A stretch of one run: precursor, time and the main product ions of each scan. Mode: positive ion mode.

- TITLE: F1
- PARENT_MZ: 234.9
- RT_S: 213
mass/charge int
105.0 256
136.5 250
137.6 250
178.9 256
180.9 372
189.9 267
192.3 360
200.9 302
216.9 541
234.9 1000

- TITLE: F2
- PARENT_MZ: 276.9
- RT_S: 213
mass/charge int
110.3 366
133.9 473
162.9 771
194.9 427
198.9 954
199.9 550
216.9 595
222.2 405
235.0 1000
236.9 534

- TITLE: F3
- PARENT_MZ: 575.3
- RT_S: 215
mass/charge int
120.1 569
142.0 319
171.1 1000
260.1 369
284.1 344
333.2 319
401.2 325
404.8 400
509.2 425
518.2 337

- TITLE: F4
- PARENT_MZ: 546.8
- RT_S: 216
mass/charge int
127.1 583
240.1 604
244.1 549
266.2 1000
299.2 791
325.1 561
370.2 561
374.5 604
421.6 725
519.0 571

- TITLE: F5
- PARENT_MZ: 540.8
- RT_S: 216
mass/charge int
129.1 1000
155.1 427
171.1 957
212.1 556
312.2 409
312.5 351
328.2 323
386.5 344
425.2 333
442.2 720

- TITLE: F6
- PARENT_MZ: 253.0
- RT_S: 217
mass/charge int
136.0 204
164.0 207
180.9 181
181.9 194
185.9 191
198.9 895
200.9 194
208.9 280
216.9 1000
234.9 645

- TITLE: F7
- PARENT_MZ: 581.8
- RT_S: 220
mass/charge int
155.1 1000
171.1 542
183.1 500
200.1 351
268.1 327
298.8 327
380.8 345
423.6 315
442.2 500
497.8 405

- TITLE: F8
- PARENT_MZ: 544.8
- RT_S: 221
mass/charge int
103.1 334
120.1 1000
127.1 323
143.1 751
147.1 393
171.1 833
177.1 707
242.1 428
244.2 727
357.1 437

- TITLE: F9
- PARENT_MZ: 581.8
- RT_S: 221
mass/charge int
154.0 774
171.1 709
175.1 989
197.2 688
250.1 667
272.2 667
339.7 796
411.7 709
412.2 764
555.3 1000

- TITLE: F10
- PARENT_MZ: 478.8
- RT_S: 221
mass/charge int
129.1 365
129.1 254
157.1 1000
171.1 299
173.1 283
175.1 258
192.9 250
197.2 283
232.1 426
251.1 279

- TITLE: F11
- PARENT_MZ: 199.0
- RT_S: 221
mass/charge int
98.7 453
121.0 399
134.9 432
139.0 541
141.0 567
158.0 406
159.0 493
169.0 392
175.0 1000
177.0 838

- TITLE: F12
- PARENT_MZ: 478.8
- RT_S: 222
mass/charge int
102.1 218
129.1 1000
143.1 684
171.1 376
210.1 214
296.3 252
322.7 218
331.1 368
383.2 282
457.2 214

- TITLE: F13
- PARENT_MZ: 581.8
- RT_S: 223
mass/charge int
50.7 373
171.1 1000
262.6 340
270.1 359
281.1 392
365.2 405
411.7 431
414.1 418
444.5 379
578.3 359

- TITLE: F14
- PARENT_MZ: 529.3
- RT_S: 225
mass/charge int
81.5 254
129.1 262
157.1 217
171.1 1000
242.1 229
270.1 288
300.2 221
359.2 367
360.4 229
455.7 221

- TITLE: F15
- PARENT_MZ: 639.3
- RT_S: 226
mass/charge int
155.1 635
155.1 371
171.1 1000
183.1 876
210.1 353
213.1 376
412.2 547
612.3 359
613.4 435
633.4 371

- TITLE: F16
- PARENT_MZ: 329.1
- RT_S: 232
mass/charge int
59.1 446
98.1 446
120.1 1000
137.5 446
167.0 477
177.1 631
213.6 777
270.1 546
275.1 584
311.1 508

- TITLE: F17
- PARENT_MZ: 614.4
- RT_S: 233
mass/charge int
129.1 292
143.1 240
157.1 448
186.1 202
187.1 216
189.1 1000
197.2 301
214.1 366
299.2 205
313.2 443

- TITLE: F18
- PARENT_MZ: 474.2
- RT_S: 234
mass/charge int
103.0 398
120.1 406
171.1 775
181.1 427
189.1 1000
293.1 406
341.6 398
348.6 398
396.9 435
445.2 449

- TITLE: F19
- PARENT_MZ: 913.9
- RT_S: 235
mass/charge int
143.1 927
171.1 1000
188.1 979
199.5 729
331.2 750
460.2 833
488.3 792
541.2 792
671.3 729
811.9 927

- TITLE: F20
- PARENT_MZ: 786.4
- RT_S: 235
mass/charge int
155.1 309
169.1 221
171.1 233
260.1 1000
272.1 221
309.2 245
595.4 233
669.3 245
681.2 233
722.3 225

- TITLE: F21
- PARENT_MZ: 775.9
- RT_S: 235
mass/charge int
120.1 540
142.1 319
143.1 356
212.1 337
231.1 331
260.1 1000
339.2 472
385.3 380
396.2 368
748.4 307

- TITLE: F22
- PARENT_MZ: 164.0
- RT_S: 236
mass/charge int
89.5 281
91.0 374
94.8 275
107.1 327
116.0 374
116.9 339
125.0 625
134.0 1000
143.0 398
164.0 333

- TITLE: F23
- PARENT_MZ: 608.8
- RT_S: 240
mass/charge int
120.1 322
155.1 396
171.1 752
177.1 337
189.1 1000
199.1 337
224.1 470
228.1 371
337.9 312
596.7 342

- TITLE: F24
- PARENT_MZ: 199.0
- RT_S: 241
mass/charge int
89.6 273
103.1 244
104.4 249
121.0 368
122.9 335
139.0 316
141.0 344
157.0 655
175.0 1000
177.0 335

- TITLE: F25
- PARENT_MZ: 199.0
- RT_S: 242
mass/charge int
119.0 291
132.0 475
139.0 510
139.9 352
141.0 459
157.0 1000
159.0 342
175.0 725
175.0 306
177.0 332

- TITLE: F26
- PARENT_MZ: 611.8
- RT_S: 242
mass/charge int
65.4 435
87.2 458
106.6 420
121.1 420
155.1 756
172.1 817
177.1 1000
189.1 481
242.4 435
368.6 481

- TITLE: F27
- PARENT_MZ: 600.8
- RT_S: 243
mass/charge int
120.1 536
143.1 314
155.1 294
157.1 236
171.1 668
173.1 1000
177.1 251
185.1 311
256.2 291
286.1 254

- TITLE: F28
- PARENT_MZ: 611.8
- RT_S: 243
mass/charge int
171.1 689
173.1 1000
177.1 328
177.1 556
188.1 300
302.7 289
349.1 317
497.2 333
535.2 483
563.3 361

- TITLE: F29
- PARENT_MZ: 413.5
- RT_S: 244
mass/charge int
49.5 408
112.1 439
120.1 1000
185.2 414
199.6 376
234.9 382
252.2 503
276.1 382
296.6 420
352.1 624

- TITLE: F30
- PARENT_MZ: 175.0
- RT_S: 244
mass/charge int
62.6 222
127.9 256
134.5 296
134.9 266
139.0 1000
152.1 236
157.0 340
159.0 232
164.0 236
175.0 714

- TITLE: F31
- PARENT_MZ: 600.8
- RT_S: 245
mass/charge int
155.1 733
171.1 659
173.1 1000
188.1 504
229.2 578
284.2 556
354.7 563
355.2 496
454.8 437
493.2 519

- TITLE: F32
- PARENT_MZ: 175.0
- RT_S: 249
mass/charge int
120.9 250
125.0 231
125.5 259
134.0 315
134.9 389
139.0 1000
140.0 273
147.4 255
173.0 282
175.0 375

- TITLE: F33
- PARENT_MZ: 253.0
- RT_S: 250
mass/charge int
120.1 372
139.0 400
191.9 372
198.9 772
199.9 414
213.1 407
215.4 386
216.9 793
234.9 1000
235.9 400

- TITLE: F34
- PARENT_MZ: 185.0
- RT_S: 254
mass/charge int
98.0 423
107.0 362
108.9 331
116.0 1000
117.0 331
125.0 460
134.0 828
135.5 380
143.0 699
147.0 386

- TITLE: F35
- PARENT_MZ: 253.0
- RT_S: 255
mass/charge int
103.2 350
158.1 296
176.9 398
177.4 267
189.0 311
198.9 1000
199.0 267
200.9 315
216.9 733
235.0 495

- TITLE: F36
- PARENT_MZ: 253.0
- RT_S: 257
mass/charge int
180.9 369
198.9 1000
199.9 250
200.9 349
216.9 349
234.9 452
235.9 246
236.9 246
238.9 258
253.0 337

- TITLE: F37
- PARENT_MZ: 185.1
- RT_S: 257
mass/charge int
98.5 755
107.0 1000
109.0 415
116.0 538
122.0 469
125.0 592
127.0 415
131.5 388
134.0 891
134.9 619

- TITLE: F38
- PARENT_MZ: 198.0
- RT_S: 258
mass/charge int
46.3 364
134.9 552
139.0 746
140.0 418
157.0 643
158.0 345
159.0 1000
175.0 521
176.0 552
177.0 527

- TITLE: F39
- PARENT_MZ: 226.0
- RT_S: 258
mass/charge int
87.4 407
102.0 354
120.1 345
123.0 354
139.0 1000
142.2 336
164.0 469
167.0 425
175.0 734
194.4 389

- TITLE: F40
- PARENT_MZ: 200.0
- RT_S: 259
mass/charge int
105.1 444
121.0 407
122.0 533
122.9 629
139.0 1000
141.0 652
157.0 911
159.0 422
175.0 970
177.0 615

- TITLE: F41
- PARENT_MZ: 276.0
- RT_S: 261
mass/charge int
99.1 365
132.9 333
166.0 391
186.9 333
210.9 333
212.9 429
235.0 1000
236.9 346
240.9 391
261.9 353

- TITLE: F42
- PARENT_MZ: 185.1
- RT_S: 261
mass/charge int
89.0 578
107.0 323
116.0 1000
116.9 342
125.5 565
134.0 503
134.9 453
136.9 472
145.5 366
157.0 348

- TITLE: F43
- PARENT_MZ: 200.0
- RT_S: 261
mass/charge int
73.6 403
122.9 679
137.0 388
139.0 687
141.0 702
157.0 694
158.0 589
159.0 1000
175.0 634
177.0 597

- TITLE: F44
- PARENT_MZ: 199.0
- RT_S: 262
mass/charge int
58.8 306
121.0 510
122.9 475
141.0 857
144.9 352
157.0 1000
158.0 316
159.0 490
175.0 500
177.0 623

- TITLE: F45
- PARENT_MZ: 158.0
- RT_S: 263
mass/charge int
98.0 318
107.0 251
115.9 307
116.0 369
125.0 296
132.0 324
134.0 1000
134.9 218
143.0 251
145.0 274

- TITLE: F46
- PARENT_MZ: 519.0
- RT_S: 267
mass/charge int
151.0 901
171.1 688
200.2 770
250.9 738
313.0 738
325.6 1000
333.1 721
349.0 836
396.0 869
415.8 721

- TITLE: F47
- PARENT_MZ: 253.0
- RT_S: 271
mass/charge int
80.3 220
148.1 224
187.9 212
198.9 425
200.9 229
208.0 237
216.9 445
234.9 1000
236.9 273
252.9 645

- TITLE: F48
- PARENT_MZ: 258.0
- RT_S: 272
mass/charge int
93.1 403
125.0 388
187.9 395
198.9 1000
201.9 372
217.0 372
236.9 457
239.9 403
253.0 520
255.0 426

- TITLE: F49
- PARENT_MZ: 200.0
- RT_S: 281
mass/charge int
50.7 489
104.5 466
119.5 450
138.0 489
138.9 466
141.0 1000
157.0 641
159.0 573
175.0 763
177.0 603

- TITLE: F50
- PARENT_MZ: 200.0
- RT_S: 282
mass/charge int
93.3 495
97.5 495
121.0 590
136.6 543
139.0 495
141.0 971
157.0 743
159.0 800
175.0 1000
177.0 781

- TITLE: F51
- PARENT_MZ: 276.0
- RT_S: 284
mass/charge int
115.1 331
134.9 472
164.0 380
176.1 408
198.9 366
200.4 458
218.9 401
230.9 416
234.9 1000
237.0 423

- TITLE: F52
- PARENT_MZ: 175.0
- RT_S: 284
mass/charge int
107.0 549
107.1 520
112.0 598
121.0 1000
134.9 774
137.9 539
139.0 843
140.0 647
158.0 569
175.0 961

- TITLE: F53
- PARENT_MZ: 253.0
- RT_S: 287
mass/charge int
54.9 387
158.0 322
185.9 345
188.8 351
198.9 875
200.9 303
204.4 375
206.0 315
216.9 732
235.0 1000

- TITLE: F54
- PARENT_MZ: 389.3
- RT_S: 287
mass/charge int
157.0 327
178.1 346
203.9 378
260.9 404
312.8 372
319.8 346
329.9 346
354.9 314
386.3 333
389.2 1000

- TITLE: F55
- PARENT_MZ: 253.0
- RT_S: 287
mass/charge int
92.0 489
157.0 405
176.9 519
188.9 382
198.9 710
199.9 397
203.9 427
216.9 786
235.0 1000
253.0 855

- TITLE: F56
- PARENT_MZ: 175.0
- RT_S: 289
mass/charge int
122.9 348
134.0 474
134.5 444
136.9 548
139.0 607
140.0 355
148.0 385
157.0 385
161.0 385
175.0 1000

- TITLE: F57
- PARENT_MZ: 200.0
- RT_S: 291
mass/charge int
121.0 559
121.9 290
122.9 452
139.0 1000
140.0 290
141.0 355
159.0 403
167.0 296
175.0 543
177.0 715

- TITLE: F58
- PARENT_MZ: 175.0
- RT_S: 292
mass/charge int
74.3 313
132.9 295
134.0 1000
137.5 355
138.9 542
139.0 337
144.0 331
157.0 699
164.1 301
175.0 488

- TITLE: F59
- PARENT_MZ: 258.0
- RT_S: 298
mass/charge int
121.0 422
140.9 569
171.9 414
191.7 448
198.9 1000
205.0 440
216.9 802
219.0 440
234.9 422
236.9 638

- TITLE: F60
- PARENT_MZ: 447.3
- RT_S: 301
mass/charge int
182.2 299
244.9 396
260.9 299
289.9 311
333.9 317
350.9 305
356.6 390
389.8 372
428.9 323
447.3 1000

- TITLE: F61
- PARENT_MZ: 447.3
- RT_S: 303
mass/charge int
158.9 245
235.1 255
294.9 274
307.9 245
329.9 241
340.4 292
352.8 264
382.1 302
439.5 231
447.3 1000

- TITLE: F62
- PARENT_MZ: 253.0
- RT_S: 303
mass/charge int
104.1 455
155.1 573
185.5 473
212.9 555
218.9 455
233.0 482
234.9 1000
235.0 673
236.9 446
253.0 446

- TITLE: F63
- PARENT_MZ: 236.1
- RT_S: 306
mass/charge int
69.4 523
116.9 568
132.4 648
142.1 955
159.0 523
180.9 1000
192.4 534
200.9 546
201.0 648
217.0 898

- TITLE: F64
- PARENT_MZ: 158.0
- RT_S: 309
mass/charge int
89.0 449
98.0 1000
107.0 475
108.0 432
112.0 424
116.0 568
118.0 475
125.0 873
134.0 458
134.9 712

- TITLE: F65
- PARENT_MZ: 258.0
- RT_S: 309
mass/charge int
46.5 310
158.1 285
180.9 335
198.9 1000
198.9 747
201.9 342
218.9 272
234.9 709
237.9 279
253.0 342

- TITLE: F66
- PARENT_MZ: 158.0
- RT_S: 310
mass/charge int
53.7 423
90.0 365
98.0 471
108.1 481
117.0 356
125.0 625
134.0 1000
135.0 529
143.0 971
144.0 586

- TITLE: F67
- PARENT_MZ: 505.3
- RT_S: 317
mass/charge int
229.1 188
263.9 216
269.9 180
320.9 208
342.9 224
350.9 229
361.7 184
407.8 216
420.7 233
505.3 1000

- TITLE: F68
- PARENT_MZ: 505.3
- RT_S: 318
mass/charge int
222.9 182
289.0 167
309.9 171
333.8 167
377.5 196
392.8 298
435.6 236
438.8 193
447.4 200
505.3 1000

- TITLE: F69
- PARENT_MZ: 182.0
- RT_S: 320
mass/charge int
105.1 613
107.0 528
116.0 443
116.9 349
124.5 585
134.0 490
134.9 802
143.0 1000
149.0 358
168.9 453

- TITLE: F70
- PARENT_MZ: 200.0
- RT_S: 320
mass/charge int
67.4 438
95.3 474
105.9 358
107.0 401
123.0 628
123.9 358
139.0 1000
157.0 730
175.0 358
177.0 394

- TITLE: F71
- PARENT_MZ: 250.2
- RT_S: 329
mass/charge int
121.0 417
140.0 521
149.1 562
172.4 510
182.9 688
198.9 740
200.9 531
216.9 1000
218.1 490
230.9 427

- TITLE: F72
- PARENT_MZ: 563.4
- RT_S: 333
mass/charge int
129.8 162
159.0 152
197.1 172
271.2 162
282.1 149
411.8 136
416.8 159
465.1 149
558.8 149
563.4 1000

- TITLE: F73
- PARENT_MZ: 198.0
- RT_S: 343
mass/charge int
114.1 282
121.0 465
133.4 365
141.0 435
156.0 441
157.0 1000
158.0 335
159.0 465
175.0 288
184.1 312

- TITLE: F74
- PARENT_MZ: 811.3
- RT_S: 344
mass/charge int
336.0 25
370.4 25
409.2 32
425.1 1000
426.1 214
427.1 138
427.2 28
428.1 41
428.9 27
577.8 31

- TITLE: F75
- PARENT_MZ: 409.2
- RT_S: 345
mass/charge int
113.0 58
125.0 61
133.4 52
204.9 60
242.9 52
278.1 55
288.5 52
288.9 52
289.1 88
409.2 1000

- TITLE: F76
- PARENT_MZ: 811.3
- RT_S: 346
mass/charge int
91.9 38
154.6 34
243.1 36
275.8 32
313.7 34
370.4 34
425.1 1000
426.1 356
427.1 111
428.1 61

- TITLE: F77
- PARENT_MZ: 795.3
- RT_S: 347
mass/charge int
106.5 150
239.1 159
409.2 1000
410.2 404
411.2 256
430.8 142
484.3 148
557.7 159
610.3 142
795.6 148

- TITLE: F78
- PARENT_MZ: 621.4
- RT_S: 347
mass/charge int
79.6 238
174.1 292
242.6 254
392.8 243
409.2 406
418.7 313
493.0 276
556.9 276
621.4 1000
621.5 519

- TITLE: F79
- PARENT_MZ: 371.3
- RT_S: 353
mass/charge int
55.7 199
92.7 199
111.4 195
137.1 199
222.7 231
268.3 1000
269.3 403
320.4 276
328.4 262
350.9 222

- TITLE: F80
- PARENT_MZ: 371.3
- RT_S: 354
mass/charge int
123.0 139
152.0 154
184.6 177
204.9 195
249.0 165
268.3 1000
270.3 169
290.0 203
327.9 147
361.9 177

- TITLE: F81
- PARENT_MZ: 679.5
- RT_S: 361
mass/charge int
73.5 264
205.1 198
227.5 297
293.2 258
389.0 203
488.8 275
512.8 275
514.7 258
568.7 291
679.5 1000

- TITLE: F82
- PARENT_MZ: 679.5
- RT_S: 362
mass/charge int
81.5 240
230.9 179
261.2 179
301.0 175
308.9 231
422.8 301
436.4 218
465.4 231
479.9 227
679.5 1000

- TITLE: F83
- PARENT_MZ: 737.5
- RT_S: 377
mass/charge int
91.0 286
98.7 194
152.0 198
320.9 194
359.2 189
420.0 244
434.9 221
540.7 253
719.3 230
737.5 1000

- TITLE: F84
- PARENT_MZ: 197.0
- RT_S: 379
mass/charge int
64.3 354
98.9 375
105.3 354
122.0 382
138.9 1000
143.0 333
157.0 708
175.0 417
177.0 500
193.0 535

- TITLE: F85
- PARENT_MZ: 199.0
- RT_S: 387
mass/charge int
72.7 491
81.3 481
83.7 472
121.0 472
139.0 491
141.0 639
154.6 546
157.0 500
175.0 1000
177.0 546

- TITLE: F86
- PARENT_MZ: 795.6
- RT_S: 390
mass/charge int
135.0 302
185.0 314
458.8 285
487.2 256
494.8 273
614.2 244
618.2 331
735.1 366
795.5 1000
795.6 297

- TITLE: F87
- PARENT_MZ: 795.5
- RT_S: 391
mass/charge int
209.0 243
222.1 227
340.3 315
452.8 254
564.8 260
584.7 387
636.7 321
638.8 249
645.7 271
795.5 1000

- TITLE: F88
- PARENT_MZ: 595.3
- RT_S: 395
mass/charge int
193.1 304
235.1 312
263.1 348
322.2 304
382.2 348
409.2 326
431.7 355
549.2 398
595.3 1000
595.3 341

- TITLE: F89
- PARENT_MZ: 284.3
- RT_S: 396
mass/charge int
97.1 415
123.1 488
127.0 276
156.9 325
194.9 293
215.9 382
234.9 285
252.9 423
253.5 439
284.3 1000

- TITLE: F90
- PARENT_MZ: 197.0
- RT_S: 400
mass/charge int
64.7 396
77.0 406
109.1 229
112.8 375
138.9 1000
157.0 646
160.4 156
175.0 792
177.0 240
192.0 573

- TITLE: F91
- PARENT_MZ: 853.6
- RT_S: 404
mass/charge int
244.1 219
329.2 306
362.9 240
534.9 224
630.7 246
651.4 240
657.8 333
662.7 213
694.0 235
853.6 1000

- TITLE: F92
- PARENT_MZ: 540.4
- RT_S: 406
mass/charge int
79.1 151
102.1 231
123.1 221
131.1 143
283.3 1000
284.3 423
312.5 151
340.3 439
341.3 182
342.3 177

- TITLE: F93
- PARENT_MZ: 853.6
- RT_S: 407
mass/charge int
226.9 216
390.9 227
546.8 297
564.0 292
596.7 211
630.2 254
639.7 232
689.3 211
808.0 286
853.6 1000

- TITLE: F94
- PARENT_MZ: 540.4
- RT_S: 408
mass/charge int
199.1 415
275.5 400
283.3 1000
283.3 708
300.3 516
312.4 446
340.3 685
341.3 700
395.5 423
538.4 477

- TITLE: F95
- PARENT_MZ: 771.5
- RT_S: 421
mass/charge int
142.1 106
227.0 97
403.3 159
473.3 106
509.0 95
527.2 95
613.3 108
707.4 116
769.9 110
771.5 1000

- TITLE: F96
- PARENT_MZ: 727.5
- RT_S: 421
mass/charge int
163.1 178
195.1 178
290.9 178
296.2 208
384.8 178
546.6 229
632.7 182
684.7 203
725.3 225
727.5 1000

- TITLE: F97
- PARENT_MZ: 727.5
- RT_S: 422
mass/charge int
244.1 204
288.6 185
324.8 211
441.6 200
450.3 193
463.2 260
473.9 189
668.4 189
694.4 196
727.5 1000

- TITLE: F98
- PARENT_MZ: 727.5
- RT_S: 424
mass/charge int
109.6 140
114.0 155
169.1 164
311.2 149
419.1 167
558.2 143
641.4 152
727.5 1000
727.5 202
727.5 208

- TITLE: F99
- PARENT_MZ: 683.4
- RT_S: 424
mass/charge int
230.9 116
241.1 108
243.1 113
261.1 150
279.1 118
365.3 113
475.8 135
671.4 133
683.3 113
683.4 1000

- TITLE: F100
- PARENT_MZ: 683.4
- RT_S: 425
mass/charge int
137.1 118
214.1 129
243.2 129
251.1 134
328.1 129
354.8 126
413.1 154
605.7 154
681.5 123
683.4 1000

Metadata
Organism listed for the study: Actinomyces
MS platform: maXis
Project: ICBG Stuffs Upload
